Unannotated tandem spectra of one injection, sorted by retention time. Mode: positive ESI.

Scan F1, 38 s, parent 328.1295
MZ	Abundance
264.1106	100
120.0570	69
292.1062	58
132.0583	53
137.0749	25
310.1180	24
166.0667	23
246.0987	21
91.0274	18
165.0711	18
178.0692	17
108.0560	16
161.0485	16
131.0260	14
130.0404	14
143.0349	14
130.0279	14
293.1092	12

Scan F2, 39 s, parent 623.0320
MZ	Abundance
623.0313	100
540.0036	71
477.9847	28
558.0157	24
393.9637	16
475.9902	15
455.9846	12
415.9667	11
413.9714	10
331.9442	9
541.0070	8
353.9464	4
351.9489	4
478.9863	4

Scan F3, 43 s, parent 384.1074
MZ	Abundance
252.0584	100
162.0573	19
234.0471	17
192.0343	16
253.0619	15
136.0401	13
206.0504	11
188.0390	10
384.1036	3
163.0592	3

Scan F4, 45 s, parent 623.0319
MZ	Abundance
623.0310	100
540.0035	77
477.9834	28
558.0141	25
455.9846	15
393.9641	14
475.9893	12
413.9724	10
415.9654	9
331.9433	8
541.0036	6
351.9484	5
289.9314	5
353.9489	4

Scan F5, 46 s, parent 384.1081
MZ	Abundance
252.0587	100
162.0579	20
188.0385	16
234.0468	16
192.0337	14
136.0393	14
253.0610	11
206.0504	10

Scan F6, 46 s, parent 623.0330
MZ	Abundance
623.0313	100
540.0037	69
477.9861	28
558.0158	22
393.9644	14
455.9829	12
475.9895	12
541.0060	11
415.9685	8
413.9711	7
331.9435	7
351.9533	5
457.9784	5
478.9877	4
289.9322	4

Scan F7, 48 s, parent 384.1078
MZ	Abundance
252.0591	100
162.0571	17
192.0355	14
234.0474	11
253.0592	9
188.0384	8
163.0574	8
136.0370	8
206.0508	7
120.0578	6
301.1088	6
148.0404	5
180.0812	5
198.0751	5
264.1175	3
138.0711	3
246.0942	3
150.0724	3

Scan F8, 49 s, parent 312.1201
MZ	Abundance
180.0701	100
136.0398	19
181.0724	11
84.9311	8
84.0537	7
110.0441	6
215.1224	6
129.0782	5
156.0625	5
216.1255	5
109.0410	4
120.0569	4
184.0781	4
169.1136	4
175.1045	4
199.0930	4
164.0403	3
86.0695	3

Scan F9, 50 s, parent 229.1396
MZ	Abundance
85.0015	100
86.0701	23
116.0473	16
144.0796	14
70.0364	12

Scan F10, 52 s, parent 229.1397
MZ	Abundance
70.0359	100
116.0462	39
85.0009	39
86.0690	33
71.0396	5
229.1394	4
69.0396	3
84.0531	3

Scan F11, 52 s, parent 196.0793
MZ	Abundance
137.0372	100
150.0707	69
118.0419	66
109.0402	63
121.0411	52
133.0434	40
119.0473	30
135.0446	22
94.0145	18
103.0286	15
98.0347	15
91.0277	14
108.0314	13
70.0363	10
123.0581	10
118.0175	9
151.0734	9
95.0219	8

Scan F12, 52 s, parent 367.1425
MZ	Abundance
188.0526	100
146.0397	53
144.0596	36
130.0427	30
229.0810	30
332.1024	30
156.0609	22
252.0597	18
132.0585	17
258.1013	16
183.0741	13
218.0513	13
276.1109	11
189.0552	11
162.0582	10
172.0407	10
168.0623	9
170.0386	9

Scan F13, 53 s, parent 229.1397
MZ	Abundance
70.0359	100
116.0465	57
86.0696	35
85.0012	10
229.1376	5
71.0377	4
117.0519	3
69.0409	3
72.0498	3

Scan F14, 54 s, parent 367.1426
MZ	Abundance
188.0530	100
146.0393	64
229.0828	44
144.0597	32
156.0598	28
332.1027	22
130.0417	21
168.0609	16
258.1014	14
218.0488	14
276.1087	14
132.0584	13
183.0728	10
170.0402	10
189.0569	10
202.0676	9
303.1245	8
172.0417	8

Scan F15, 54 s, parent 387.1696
MZ	Abundance
162.0715	100
180.0836	76
163.0558	73
130.0274	27
124.0522	25
135.0600	24
84.0175	22
138.0701	19
102.0293	18
222.0969	17
369.1583	17
134.0746	16
181.0692	15
181.0836	13
151.0529	13
152.0874	12
274.0949	12
240.1086	12

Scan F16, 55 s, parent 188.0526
MZ	Abundance
118.0412	100
143.0513	66
146.0388	36
115.0301	35
144.0583	29
142.0435	21
91.0275	18
117.0342	16
170.0407	11
116.0354	8
119.0446	8
155.0395	5
147.0418	4

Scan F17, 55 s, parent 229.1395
MZ	Abundance
116.0467	100
86.0697	86
70.0360	39
69.0415	12
72.0531	9
117.0485	9
87.0744	8
85.0017	4
84.0527	3
73.0576	3
98.0336	3
110.0511	3

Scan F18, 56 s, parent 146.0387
MZ	Abundance
91.0278	100
117.0337	76
118.0410	64
144.0596	40
143.0514	37
115.0305	24
90.0187	9
116.0314	8
92.0309	7
127.0318	7
142.0446	6
119.0453	5
146.0375	4
128.0289	4
65.0075	3

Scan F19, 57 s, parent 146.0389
MZ	Abundance
91.0276	100
118.0412	89
117.0332	84
144.0583	47
143.0502	38
115.0299	20
119.0431	11
116.0331	10
92.0311	9
142.0432	9
128.0297	7
90.0204	6
89.0114	6
129.0318	6
65.0087	5
146.0399	4
127.0320	4

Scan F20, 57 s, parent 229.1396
MZ	Abundance
116.0463	100
86.0694	97
70.0358	37
85.0026	10
69.0417	10
72.0515	9
110.0458	7
97.9439	6
117.0495	4
118.0491	4
84.0531	4
127.0105	3

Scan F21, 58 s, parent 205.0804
MZ	Abundance
118.0413	100
146.0387	92
144.0588	41
143.0512	41
132.0583	27
142.0436	21
170.0404	19
115.0302	18
130.0421	17
159.0715	13
188.0526	12
117.0346	12
147.0420	9
91.0279	8
119.0444	7
145.0624	4
155.0397	4

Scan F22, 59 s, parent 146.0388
MZ	Abundance
91.0274	100
117.0333	70
118.0411	64
143.0517	29
144.0590	24
115.0313	15
119.0450	11
116.0361	9
62.9525	7
146.0377	7
92.0306	6
103.0306	6
89.0092	5

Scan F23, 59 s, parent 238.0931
MZ	Abundance
132.0580	100
120.0570	78
192.0844	37
105.0455	23
130.0426	13
103.0295	9
117.0355	8
119.0505	8
135.0600	6
91.0284	5
115.0290	5
121.0608	5
133.0630	4
107.0246	4
166.0670	4
131.0273	4

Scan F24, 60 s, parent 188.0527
MZ	Abundance
118.0416	100
143.0508	68
115.0301	35
146.0387	30
142.0431	24
144.0585	21
91.0280	20
117.0348	20
170.0399	13
116.0352	9
119.0450	6
155.0406	4
147.0415	4
127.0312	3

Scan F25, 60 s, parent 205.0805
MZ	Abundance
118.0411	100
146.0387	96
144.0584	43
143.0508	38
132.0585	26
142.0432	23
170.0404	21
115.0301	18
159.0712	17
130.0426	16
188.0529	13
117.0350	13
147.0416	12
119.0452	10
91.0272	7
155.0381	5
133.0628	4
171.0440	3

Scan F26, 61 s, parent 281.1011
MZ	Abundance
120.0577	100
166.0637	18
175.0673	13
182.0388	12
103.0296	11
200.0534	10
91.0284	9
121.0627	9
194.0813	6
157.0455	5
137.0223	5
116.0466	5
98.9468	5
114.0682	4
160.0573	4
70.0384	4
201.0309	4
130.0413	4

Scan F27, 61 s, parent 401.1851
MZ	Abundance
162.0712	100
138.0693	88
177.0721	73
194.1000	69
291.1222	62
150.0708	55
163.0559	47
341.1609	38
180.0832	31
121.0416	26
273.1104	23
309.1336	20
245.1140	17
323.1503	17
130.0272	17
176.0883	17
124.0521	17
129.0431	16

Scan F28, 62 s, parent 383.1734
MZ	Abundance
177.0712	100
162.0712	30
138.0689	29
149.0745	16
178.0753	15
121.0410	13
194.0981	11
163.0545	10
273.1111	10
291.1227	9
245.1138	8
145.0439	7
217.0807	7
119.0615	6
180.0829	6
165.0724	5
137.0598	5
235.0935	5

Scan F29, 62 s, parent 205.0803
MZ	Abundance
146.0387	100
118.0411	97
144.0570	40
143.0515	39
132.0581	28
142.0407	19
159.0729	18
115.0308	17
130.0426	16
170.0395	15
147.0392	12
117.0319	11
188.0509	11
119.0462	10
91.0272	9
131.0499	7
160.0540	6
155.0369	6

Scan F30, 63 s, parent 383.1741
MZ	Abundance
177.0724	100
138.0696	35
162.0718	30
149.0753	15
194.0990	15
178.0755	13
145.0428	11
121.0420	11
291.1212	10
163.0558	8
245.1149	6
139.0724	5
189.0843	5
134.0744	5
274.0948	5
273.1100	4
217.0821	4
117.0452	4

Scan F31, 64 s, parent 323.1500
MZ	Abundance
177.0721	100
138.0686	23
162.0475	13
145.0445	13
149.0725	11
117.0464	11
133.0435	11
178.0745	10
162.0697	10
194.0968	9
84.0167	9
121.0411	9
176.0896	7
305.1396	7
235.0945	6
93.0463	6
134.0431	5
106.0383	5

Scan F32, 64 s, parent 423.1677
MZ	Abundance
423.1674	100
363.1431	67
234.0949	56
177.0716	46
152.0109	33
294.1199	31
345.1336	22
151.0274	19
217.0675	18
162.0708	17
318.1189	17
175.0525	17
216.0835	16
378.1456	16
301.1048	14
169.0388	11
138.0691	11
194.1012	11

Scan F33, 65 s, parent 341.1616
MZ	Abundance
162.0715	100
138.0692	85
163.0549	60
194.0992	47
121.0406	36
291.1217	35
106.0405	33
177.0724	32
341.1611	28
150.0712	26
274.0965	26
84.0167	20
134.0742	18
137.0379	15
195.0845	14
124.0527	14
180.0822	13
273.1120	13

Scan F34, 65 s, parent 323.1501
MZ	Abundance
177.0729	100
162.0722	14
138.0697	12
149.0754	10
145.0431	9
194.0987	8
178.0771	7
119.0595	6
165.0691	6
217.0824	6
117.0477	6
305.1407	5
84.0171	5
121.0396	4
91.0287	4
146.0520	4
228.0892	4
134.0724	4

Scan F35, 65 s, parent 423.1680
MZ	Abundance
423.1682	100
363.1435	78
234.0957	59
177.0719	59
294.1189	31
345.1314	27
216.0847	27
151.0273	27
378.1444	23
318.1195	20
152.0100	20
175.0535	19
138.0687	18
162.0717	15
364.1473	14
194.0996	13
121.0408	13
217.0674	12

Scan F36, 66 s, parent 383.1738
MZ	Abundance
177.0721	100
162.0715	32
138.0697	31
194.0997	16
149.0752	15
178.0752	11
163.0555	10
291.1228	10
145.0431	9
121.0414	8
245.1135	7
273.1107	7
217.0802	5
84.0178	5
106.0395	4
228.0866	4
134.0747	4
117.0460	4

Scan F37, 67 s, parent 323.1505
MZ	Abundance
177.0721	100
162.0714	14
138.0684	12
149.0742	9
117.0458	7
178.0765	7
163.0578	6
106.0392	5
84.0205	4
144.0359	4
145.0409	4
189.0836	4
144.0572	4
149.0365	4
119.0615	3

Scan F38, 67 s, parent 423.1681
MZ	Abundance
423.1678	100
234.0950	65
177.0728	60
363.1436	57
294.1191	32
345.1334	25
152.0106	23
318.1200	19
175.0551	18
151.0267	18
216.0819	16
169.0394	16
162.0729	13
186.0708	13
217.0686	12
378.1446	12
121.0417	12
138.0691	12

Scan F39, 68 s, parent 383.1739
MZ	Abundance
177.0720	100
138.0694	29
162.0714	29
149.0748	14
194.1000	14
178.0754	13
145.0439	11
121.0420	9
217.0820	8
291.1224	7
163.0568	6
245.1133	6
134.0739	6
137.0614	5
117.0455	5
106.0411	5
228.0880	5
119.0617	5

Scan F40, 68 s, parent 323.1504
MZ	Abundance
177.0720	100
149.0760	32
138.0688	18
178.0770	18
162.0711	15
145.0438	12
121.0401	12
119.0627	11
194.0962	10
117.0456	10
91.0275	9
217.0793	8
84.0174	8
137.0626	7
261.1110	7
162.0426	5
177.1039	5
106.0432	5

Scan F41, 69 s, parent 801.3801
MZ	Abundance
341.1620	100
383.1730	77
177.0716	55
291.1227	49
323.1501	38
401.1865	36
194.0998	33
384.1796	20
162.0720	18
254.1263	18
342.1686	16
236.1127	14
324.1506	13
402.1895	11
292.1269	10
305.1392	8
138.0699	8
178.0752	8

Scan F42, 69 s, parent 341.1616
MZ	Abundance
138.0687	100
162.0717	91
163.0564	69
121.0417	45
194.1003	38
106.0407	37
150.0708	33
177.0732	33
341.1624	27
291.1234	26
84.0176	25
274.0931	23
135.0582	19
134.0734	18
124.0527	16
130.0263	14
137.0613	12
117.0483	12

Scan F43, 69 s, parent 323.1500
MZ	Abundance
177.0722	100
149.0753	14
162.0698	11
138.0699	10
178.0741	7
147.0602	6
165.0713	6
91.0282	6
117.0458	6
162.0475	5
217.0824	5
122.0377	4
121.0437	4
145.0422	4
134.0738	4
106.0399	3
84.0160	3
196.1030	3

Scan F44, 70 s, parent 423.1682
MZ	Abundance
423.1673	100
234.0959	62
363.1433	58
177.0725	40
294.1203	30
152.0109	29
345.1329	27
162.0692	19
318.1198	18
216.0845	18
151.0263	18
175.0559	18
217.0682	17
169.0394	16
378.1458	15
364.1474	13
138.0708	12
194.1008	10

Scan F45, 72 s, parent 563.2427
MZ	Abundance
177.0723	100
485.2100	25
194.0988	23
163.0560	23
180.0848	16
375.1833	16
449.1898	14
194.0644	13
503.2201	13
195.0810	12
280.1440	12
178.0802	11
212.0766	11
162.0730	11
256.0692	11
238.0535	10
337.1407	10
208.0449	10

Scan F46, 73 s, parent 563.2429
MZ	Abundance
177.0727	100
485.2107	27
194.1050	25
163.0584	21
150.0697	21
138.0676	20
503.2206	19
194.0623	18
212.0748	15
405.1921	14
238.0584	14
467.1964	13
162.0686	13
423.2102	12
178.0756	12
248.1132	11
121.0389	11
373.1664	10

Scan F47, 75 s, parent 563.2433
MZ	Abundance
177.0723	100
194.0999	31
164.0510	29
178.0747	25
503.2180	24
485.2074	20
194.0622	18
375.1860	17
527.2214	17
423.2071	17
238.0570	17
212.0762	16
467.1974	15
150.0692	15
195.0854	14
138.0707	13
180.0838	13
163.0573	12

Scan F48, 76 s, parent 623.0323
MZ	Abundance
623.0321	100
540.0028	81
477.9859	28
558.0156	22
393.9651	19
475.9883	16
455.9825	15
415.9662	11
413.9707	11
541.0098	8
331.9432	7
457.9793	7
351.9504	6
289.9295	4
478.9849	4
290.9152	4

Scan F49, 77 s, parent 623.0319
MZ	Abundance
623.0313	100
540.0035	77
477.9846	29
558.0159	25
455.9825	16
393.9642	16
475.9886	13
415.9676	10
541.0082	9
413.9717	9
331.9442	8
289.9319	5
351.9521	5
457.9779	4
353.9466	4
125.9688	4
373.9586	4

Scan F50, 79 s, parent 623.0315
MZ	Abundance
623.0317	100
540.0037	71
477.9852	27
558.0148	24
393.9632	16
455.9825	15
475.9885	14
541.0037	10
415.9677	9
331.9448	9
413.9693	8
351.9515	5
289.9313	5
457.9778	4
559.0172	4
291.9261	4

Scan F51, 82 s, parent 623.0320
MZ	Abundance
623.0320	100
540.0040	79
477.9852	29
558.0143	25
393.9626	16
475.9894	15
541.0057	13
455.9822	12
413.9706	11
415.9681	9
331.9436	7
351.9523	6
289.9331	5
457.9797	5
478.9775	4
353.9488	4
395.9608	3

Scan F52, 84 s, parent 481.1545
MZ	Abundance
177.0712	100
162.0712	81
138.0692	56
194.1001	35
176.0874	34
291.1226	23
163.0554	22
195.1033	16
273.1115	15
178.0735	14
106.0388	14
228.0846	13
121.0419	13
194.0686	11
323.1545	11
379.1116	11
135.0579	11
134.0788	9

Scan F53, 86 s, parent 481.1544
MZ	Abundance
177.0727	100
162.0714	93
176.0892	93
138.0696	49
194.0995	31
163.0557	25
121.0408	21
245.1135	20
106.0405	20
186.0130	14
305.1388	14
145.0405	12
180.0857	12
130.0269	11
236.1086	11
134.0713	11
291.1217	10
274.0962	10

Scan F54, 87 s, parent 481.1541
MZ	Abundance
177.0721	100
162.0714	82
176.0881	71
138.0690	52
194.1005	49
291.1223	34
145.0430	18
305.1373	17
163.0549	16
236.1150	15
217.0802	13
195.1046	13
137.0615	13
178.0774	13
163.0726	12
133.0399	12
121.0420	12
273.1113	11

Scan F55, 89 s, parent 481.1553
MZ	Abundance
162.0720	100
176.0880	94
177.0724	78
194.1003	52
138.0701	47
163.0547	25
305.1393	24
291.1239	24
273.1077	20
145.0424	16
245.1140	15
242.0417	13
165.0715	11
178.0739	11
217.0806	11
243.0279	11
134.0740	11
180.0833	10

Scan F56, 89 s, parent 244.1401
MZ	Abundance
85.0008	100
83.0212	19
185.0612	14
101.0343	12
86.0049	10
144.0826	9
102.0362	6
186.0670	5
144.0599	5
244.1363	4

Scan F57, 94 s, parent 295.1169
MZ	Abundance
120.0571	100
136.0535	28
84.0178	22
166.0654	16
131.0255	11
103.0284	10
187.0753	7
232.0822	6
186.0713	6
118.0406	5
137.0567	5
130.0273	5
109.0412	4

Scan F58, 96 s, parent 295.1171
MZ	Abundance
120.0567	100
136.0533	62
84.0174	20
119.0235	13
186.0695	11
131.0251	9
121.0577	9
103.0296	9
166.0715	8
110.0470	8
121.0448	8
137.0550	7
147.0426	7
170.0444	7
232.0783	7
118.0453	6
188.0562	5

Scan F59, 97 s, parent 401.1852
MZ	Abundance
162.0712	100
138.0694	87
177.0722	75
194.1000	65
291.1219	54
150.0704	46
163.0556	42
180.0832	31
341.1617	28
121.0413	24
273.1107	20
245.1144	19
106.0402	18
309.1336	16
130.0275	15
274.0961	13
84.0169	13
176.0888	13

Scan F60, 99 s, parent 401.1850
MZ	Abundance
162.0713	100
138.0694	85
177.0723	73
194.0999	59
291.1222	59
150.0707	43
163.0560	40
180.0836	29
341.1624	24
121.0412	22
130.0273	20
273.1104	19
245.1141	18
106.0404	17
323.1505	14
274.0957	14
124.0524	13
309.1335	13

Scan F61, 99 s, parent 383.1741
MZ	Abundance
177.0724	100
138.0690	32
162.0715	32
194.0993	16
178.0761	14
121.0410	12
149.0752	11
291.1217	8
273.1111	8
217.0795	8
145.0446	7
163.0584	7
245.1132	7
117.0463	6
106.0421	5
119.0617	5
274.0941	4
130.0278	4

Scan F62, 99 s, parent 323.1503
MZ	Abundance
177.0723	100
149.0749	34
178.0754	21
145.0450	14
138.0701	12
137.0645	11
194.1034	10
159.0668	8
162.0492	8
162.0752	8
110.0477	8
117.0464	7
160.0401	7
128.0342	7
84.0176	6
165.0715	6
132.0383	6

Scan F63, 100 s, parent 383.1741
MZ	Abundance
177.0728	100
138.0689	30
162.0720	22
194.1000	12
145.0426	11
149.0745	11
178.0752	10
121.0408	9
273.1110	6
163.0556	5
291.1241	4
245.1155	4
134.0731	4
165.0714	4
84.0162	4
189.0822	4
129.0435	3
217.0813	3

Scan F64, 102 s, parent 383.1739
MZ	Abundance
177.0724	100
162.0707	32
138.0693	26
194.0984	17
149.0749	15
178.0754	14
145.0443	10
163.0551	9
121.0421	8
291.1231	8
130.0277	8
134.0730	7
106.0402	7
119.0612	6
217.0808	6
84.0174	6
245.1141	5
228.0865	5

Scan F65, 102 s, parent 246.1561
MZ	Abundance
85.0012	100
187.0779	12
246.1531	11
144.0802	5
86.0048	3

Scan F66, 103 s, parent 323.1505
MZ	Abundance
177.0722	100
149.0749	18
138.0707	16
178.0741	14
162.0760	11
145.0414	9
130.0316	8
119.0629	8
134.0504	8
134.0745	7
165.0718	7
153.0713	6
194.0984	6
106.0414	5
103.0292	5
85.0385	5
137.0609	5

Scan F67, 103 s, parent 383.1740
MZ	Abundance
177.0722	100
138.0691	23
162.0719	21
178.0750	13
194.0995	13
149.0759	11
121.0416	8
145.0427	8
163.0550	7
117.0462	7
291.1234	7
135.0575	7
134.0740	7
130.0281	6
139.0725	6
217.0802	5
137.0618	5
273.1113	5

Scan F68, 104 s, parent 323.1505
MZ	Abundance
177.0720	100
149.0765	17
138.0695	15
178.0756	11
91.0297	7
162.0719	7
145.0426	6
194.0995	6
121.0440	6
144.0414	6
149.0376	5
164.0874	5
134.0731	5
84.0193	5
135.0584	5
129.0485	4
147.0558	4
163.0753	4

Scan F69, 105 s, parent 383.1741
MZ	Abundance
177.0721	100
138.0694	33
162.0713	22
149.0748	14
145.0435	11
178.0759	11
194.1001	11
121.0416	10
117.0473	6
119.0615	5
134.0741	5
245.1139	5
273.1120	5
84.0167	5
106.0397	4
163.0546	4
217.0816	4
291.1215	4

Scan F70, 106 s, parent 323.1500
MZ	Abundance
177.0726	100
149.0756	21
178.0745	14
162.0687	13
162.0503	10
117.0467	8
145.0407	8
119.0631	7
84.0169	7
163.0750	7
164.0900	6
91.0282	6
134.0762	6
194.1035	6
217.0842	5
129.0408	5
130.0280	5
134.0548	5

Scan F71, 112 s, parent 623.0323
MZ	Abundance
623.0312	100
540.0029	71
477.9849	26
558.0146	24
393.9633	15
475.9909	13
455.9839	13
415.9681	10
413.9691	9
541.0051	7
331.9436	7
351.9533	5
457.9793	5
289.9330	4
329.9485	4
269.9247	4

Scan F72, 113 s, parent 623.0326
MZ	Abundance
623.0318	100
540.0038	74
477.9860	27
558.0136	24
393.9640	17
475.9898	16
455.9822	13
415.9653	10
541.0052	8
413.9705	7
331.9435	7
351.9520	6
353.9467	4
478.9819	4
457.9814	4
289.9312	4

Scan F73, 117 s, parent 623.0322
MZ	Abundance
623.0322	100
540.0043	73
477.9841	26
558.0152	20
475.9918	13
393.9633	12
415.9670	11
455.9835	10
413.9707	10
541.0063	9
331.9437	8
351.9514	5
457.9778	5

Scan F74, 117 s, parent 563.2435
MZ	Abundance
177.0729	100
150.0727	16
195.0883	14
180.0826	14
375.1845	13
256.0686	13
194.1030	13
485.2024	13
194.0633	12
130.0240	11
164.0524	11
178.0768	9
343.1620	9
503.2207	9
403.1740	9
509.2045	9
212.1110	9
467.1985	8

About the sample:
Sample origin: Ramariopsis kunzei
MS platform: impact HD
Sample: extract: methanol; setting: wild collected, mushroom festival, rural; material: mushroom fruiting body tissue
Data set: Mount Pisgah Mushrooms 2019 Samples
Repository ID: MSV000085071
